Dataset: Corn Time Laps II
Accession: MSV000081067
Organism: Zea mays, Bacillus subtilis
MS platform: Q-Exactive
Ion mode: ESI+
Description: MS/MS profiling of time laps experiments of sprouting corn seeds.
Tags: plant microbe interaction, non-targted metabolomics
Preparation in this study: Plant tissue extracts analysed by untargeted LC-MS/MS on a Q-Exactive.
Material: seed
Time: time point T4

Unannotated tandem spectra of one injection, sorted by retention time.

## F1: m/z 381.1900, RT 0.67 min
# DOMINANT
297.1440
# INTERMEDIATE
86.0965 / 132.1019 / 173.1286 / 201.1234 / 210.1126 / 219.1342 / 251.1389 / 327.1550 / 345.1666
# MINOR
81.0337 / 84.0445 / 97.0285 / 99.0440 / 110.0599 / 110.0964 / 120.0808 / 126.0551 / 126.0915 / 127.0392 / 138.0551 / 155.1180 / 168.0657 / 172.0966 / 183.1131 / 186.0761 / 197.1287 / 204.0869 / 229.1183 / 243.1340 / 258.1343 / 263.1394 / 279.1342 / 281.1494 / 309.1435 / 363.1766

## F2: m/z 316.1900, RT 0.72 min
# DOMINANT
203.1027
# INTERMEDIATE
86.0965 / 183.1493 / 211.1442 / 316.1866
# MINOR
98.0601 / 106.0498 / 116.0707 / 126.0551 / 153.0546 / 185.0921 / 195.0653 / 229.1184 / 298.1755

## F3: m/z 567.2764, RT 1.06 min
# DOMINANT
86.0966 / 116.0707 / 229.1550
# MINOR
188.0704

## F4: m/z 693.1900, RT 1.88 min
# DOMINANT
226.0534 / 240.0326 / 531.1391
# INTERMEDIATE
200.0376 / 202.0533 / 212.0378 / 228.0326 / 241.0643 / 281.0584 / 282.0431 / 295.0741 / 339.0651 / 384.0863 / 392.0921 / 394.1068 / 402.0948 / 438.0971 / 450.0959 / 456.1073
# MINOR
84.0446 / 85.0285 / 86.0965 / 130.0497 / 177.0328 / 199.0715 / 236.0373 / 238.0167 / 254.0481 / 256.0262 / 264.0323 / 347.0694 / 365.0797 / 367.0596 / 410.1015 / 412.1194 / 513.1279

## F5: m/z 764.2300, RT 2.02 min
# DOMINANT
166.0500 / 194.0449 / 212.0556
# INTERMEDIATE
247.1110
# MINOR
85.0285 / 86.0964 / 95.0492 / 110.0601 / 122.0600 / 123.0440 / 138.0549 / 183.1492 / 211.1444 / 248.1142 / 360.1953 / 361.1984 / 447.3478

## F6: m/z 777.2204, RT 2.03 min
# DOMINANT
166.0500 / 194.0449 / 196.0605 / 212.0555 / 224.0556
# INTERMEDIATE
153.0544 / 181.0370 / 242.0659
# MINOR
85.0286 / 95.0491 / 110.0601 / 122.0600 / 123.0441 / 125.0597 / 136.0394 / 137.0472 / 138.0550 / 151.0263 / 164.0344 / 165.0422 / 168.0656 / 179.0578 / 195.0529 / 225.0633 / 447.3467

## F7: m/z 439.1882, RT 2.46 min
# DOMINANT
86.0965 / 147.0440 / 183.1493 / 201.0544 / 204.1022 / 205.1054 / 211.1442 / 229.1548 / 256.0602 / 323.0911 / 326.2072 / 422.1602 / 439.1862
# INTERMEDIATE
98.0601 / 126.0549 / 148.0474 / 265.0858 / 275.1705 / 276.1783 / 291.0647 / 292.2016 / 293.2047 / 298.1066 / 394.1655
# MINOR
116.0705 / 119.0491 / 195.1126 / 203.1178 / 221.1284 / 263.0691 / 296.1035 / 297.1112 / 308.1958 / 309.1115 / 315.1320 / 324.2272

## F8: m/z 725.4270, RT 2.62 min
# DOMINANT
263.1388 / 376.2232
# INTERMEDIATE
86.0966 / 162.0551 / 177.0543 / 183.1494 / 211.1441
# MINOR
81.0336 / 120.0807 / 126.0550 / 127.0391 / 166.0867 / 180.1012 / 190.0495 / 205.0682 / 208.0609 / 218.1923 / 367.1547 / 583.0066

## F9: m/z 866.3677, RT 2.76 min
# DOMINANT
145.0285 / 177.0547 / 207.0654 / 234.1125
# INTERMEDIATE
175.0390 / 233.1285 / 304.2021 / 305.1859 / 322.2119 / 498.2601 / 690.3292 / 866.3694
# MINOR
86.0964 / 89.0387 / 109.0283 / 112.1117 / 117.0335 / 119.0488 / 129.1383 / 147.0440 / 162.0550 / 164.1073 / 194.1177 / 206.1169 / 234.1363 / 248.1274 / 251.1390 / 291.1678 / 351.1067 / 812.4155

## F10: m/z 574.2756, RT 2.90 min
# DOMINANT
353.1474 / 412.2208 / 574.2748
# INTERMEDIATE
140.0682 / 299.1358 / 395.1938 / 424.2201 / 454.2312
# MINOR
86.0960 / 162.0543 / 256.0939 / 297.1189 / 318.2150 / 364.2205 / 397.2094 / 431.2997 / 461.2729 / 477.3034 / 484.2420 / 538.2512 / 556.2653

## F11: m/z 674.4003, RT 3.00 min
# DOMINANT
229.1548 / 251.1390 / 269.1490
# INTERMEDIATE
86.0966 / 183.1496 / 221.1286 / 249.1243 / 279.1331 / 297.1443 / 299.1699 / 342.2373 / 362.2063 / 392.2182 / 410.2276
# MINOR
84.0447 / 101.0712 / 112.8856 / 116.0704 / 120.0809 / 121.0842 / 127.0389 / 130.0647 / 143.1179 / 186.0862 / 208.0440 / 211.1436 / 263.1387 / 287.1600 / 315.1536 / 323.1176 / 397.1603 / 421.5075 / 467.0097 / 528.5247 / 562.9694

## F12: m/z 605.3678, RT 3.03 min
# DOMINANT
492.2796 / 605.3644
# INTERMEDIATE
282.1419 / 349.2214 / 395.2271
# MINOR
86.0966 / 136.0756 / 169.0585 / 177.0547 / 236.1369 / 251.1369 / 263.1475 / 264.1322 / 364.2217 / 377.2168 / 477.3066 / 491.2968
